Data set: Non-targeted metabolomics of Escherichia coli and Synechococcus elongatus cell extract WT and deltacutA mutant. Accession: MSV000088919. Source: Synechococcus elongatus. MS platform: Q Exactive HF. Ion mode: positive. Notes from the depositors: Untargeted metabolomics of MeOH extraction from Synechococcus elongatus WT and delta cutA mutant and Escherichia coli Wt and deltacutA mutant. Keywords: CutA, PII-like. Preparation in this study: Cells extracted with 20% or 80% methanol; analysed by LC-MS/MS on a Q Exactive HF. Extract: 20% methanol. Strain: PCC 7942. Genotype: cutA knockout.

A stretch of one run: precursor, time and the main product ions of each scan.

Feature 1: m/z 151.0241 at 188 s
- 95.0857:32
- 103.0245:24
- 121.0342:24
- 133.0349:82
- 151.0244:100

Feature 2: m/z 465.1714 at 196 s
- 61.0734:3
- 99.0292:3
- 148.0458:3
- 215.0169:4
- 216.8079:12
- 216.8344:16
- 244.0804:100
- 300.3538:3
- 303.3241:8
- 408.1226:5
- 436.1150:4

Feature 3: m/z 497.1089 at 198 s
- 218.8310:9
- 226.0278:3
- 252.9903:2
- 276.0178:8
- 280.0135:3
- 294.0280:100
- 294.0663:3
- 296.0440:4
- 317.0433:4
- 352.1460:2
- 440.0747:14
- 479.0979:2
- 497.1086:21

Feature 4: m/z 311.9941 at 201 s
- 130.1199:3
- 165.0706:3
- 184.0273:4
- 219.1197:6
- 219.1436:9
- 254.9604:28
- 276.0177:4
- 294.0280:100
- 308.0078:6
- 311.9944:35

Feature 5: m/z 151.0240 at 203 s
- 71.9526:29
- 120.0208:29
- 123.0813:35
- 133.0348:74
- 151.0242:100

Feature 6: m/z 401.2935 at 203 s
- 51.0021:3
- 63.9389:3
- 74.0970:100
- 91.8624:4
- 102.1109:3
- 183.1617:11
- 216.7782:21
- 216.8042:5
- 303.3151:5
- 398.9216:4

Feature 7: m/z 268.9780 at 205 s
- 73.0472:3
- 125.9603:3
- 149.0114:4
- 177.0054:5
- 230.2560:3
- 237.2919:3
- 268.9770:100

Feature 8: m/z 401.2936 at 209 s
- 74.0969:100
- 78.0857:2
- 170.8794:3
- 177.1802:3
- 183.1621:13
- 216.7842:18
- 303.3378:3
- 389.3958:3

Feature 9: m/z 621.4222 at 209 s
- 74.0970:100
- 147.1855:14
- 183.1619:69
- 185.1591:13
- 200.2005:7
- 303.3387:6

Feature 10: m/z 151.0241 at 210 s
- 67.0549:27
- 88.0740:27
- 95.0498:32
- 95.0858:30
- 133.0346:100
- 151.0241:72

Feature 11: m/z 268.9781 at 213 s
- 137.0045:4
- 149.0123:6
- 177.0066:4
- 268.9775:100

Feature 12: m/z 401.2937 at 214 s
- 70.0657:3
- 74.0970:100
- 147.1851:3
- 168.1425:3
- 183.1619:15
- 303.3289:5

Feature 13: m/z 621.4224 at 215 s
- 74.0970:100
- 147.1851:12
- 173.9939:7
- 183.1619:45
- 185.1589:16
- 221.0874:16

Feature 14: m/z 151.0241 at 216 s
- 73.0491:18
- 105.0699:31
- 109.0645:22
- 133.0343:100
- 151.0242:73

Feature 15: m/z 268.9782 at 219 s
- 76.1002:3
- 83.0240:4
- 103.9023:3
- 149.0121:7
- 177.0072:7
- 234.8705:4
- 268.9775:100

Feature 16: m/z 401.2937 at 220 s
- 74.0970:100
- 109.0612:2
- 147.1861:4
- 183.1616:12
- 218.2237:12
- 303.3242:5
- 308.0198:3
- 394.3273:3

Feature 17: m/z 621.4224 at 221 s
- 74.0969:100
- 86.0963:4
- 117.9025:5
- 147.1853:9
- 168.9981:5
- 183.1620:52
- 185.1593:14
- 221.0778:9
- 230.0760:5
- 287.0992:6
- 484.5284:4

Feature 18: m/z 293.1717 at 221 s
- 57.0705:13
- 74.0970:100
- 86.0621:2
- 97.1136:3
- 136.0897:2
- 149.0235:4
- 220.0828:33

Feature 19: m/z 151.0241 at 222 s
- 103.0243:34
- 123.0805:31
- 133.0343:100
- 151.0242:75

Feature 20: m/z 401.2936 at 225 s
- 70.0653:3
- 74.0970:100
- 89.0598:4
- 159.0585:11
- 170.8094:3
- 183.1626:9
- 223.7407:4
- 223.7639:4
- 303.1367:13

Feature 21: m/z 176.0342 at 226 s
- 56.9654:7
- 130.0111:2
- 139.0157:11
- 148.0210:100
- 149.0108:2
- 157.0263:86
- 166.0319:4

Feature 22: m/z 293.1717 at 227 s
- 57.0706:6
- 74.0970:100
- 86.0973:4
- 90.9481:4
- 124.9773:5
- 149.0231:8
- 193.9646:9
- 218.0210:11
- 218.0470:15
- 220.0824:26
- 249.9921:5
- 274.9852:12
- 278.9818:6
- 288.7227:5

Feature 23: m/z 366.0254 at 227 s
- 93.0426:5
- 154.1443:7
- 206.9555:5
- 274.9851:6
- 278.9807:21
- 292.9963:100
- 307.9839:29
- 311.0063:20

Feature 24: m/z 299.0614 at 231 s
- 138.1559:6
- 185.1734:6
- 223.1084:9
- 251.0048:7
- 267.0003:7
- 281.0510:15
- 283.0299:23
- 285.0286:10
- 299.0610:100

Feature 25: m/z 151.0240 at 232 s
- 95.0859:28
- 103.0246:26
- 133.0348:100
- 151.0240:100

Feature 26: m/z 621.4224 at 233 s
- 74.0711:5
- 74.0970:100
- 147.1852:8
- 183.1621:52
- 185.1587:13
- 189.9288:4

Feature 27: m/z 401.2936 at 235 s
- 74.0970:100
- 86.0968:3
- 91.0190:3
- 122.0742:2
- 147.1864:3
- 162.8921:3
- 183.1621:12
- 217.0534:16
- 303.3177:4
- 303.3521:3

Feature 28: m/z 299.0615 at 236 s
- 91.0579:10
- 223.7551:9
- 283.0305:20
- 285.0268:13
- 299.0618:100

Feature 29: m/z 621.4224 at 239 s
- 74.0970:100
- 147.1854:10
- 183.1622:49
- 185.1595:14
- 218.0488:25
- 223.9525:4
- 417.9489:5

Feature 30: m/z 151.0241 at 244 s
- 52.9103:21
- 102.0039:26
- 105.0697:29
- 133.0342:100
- 151.0239:67
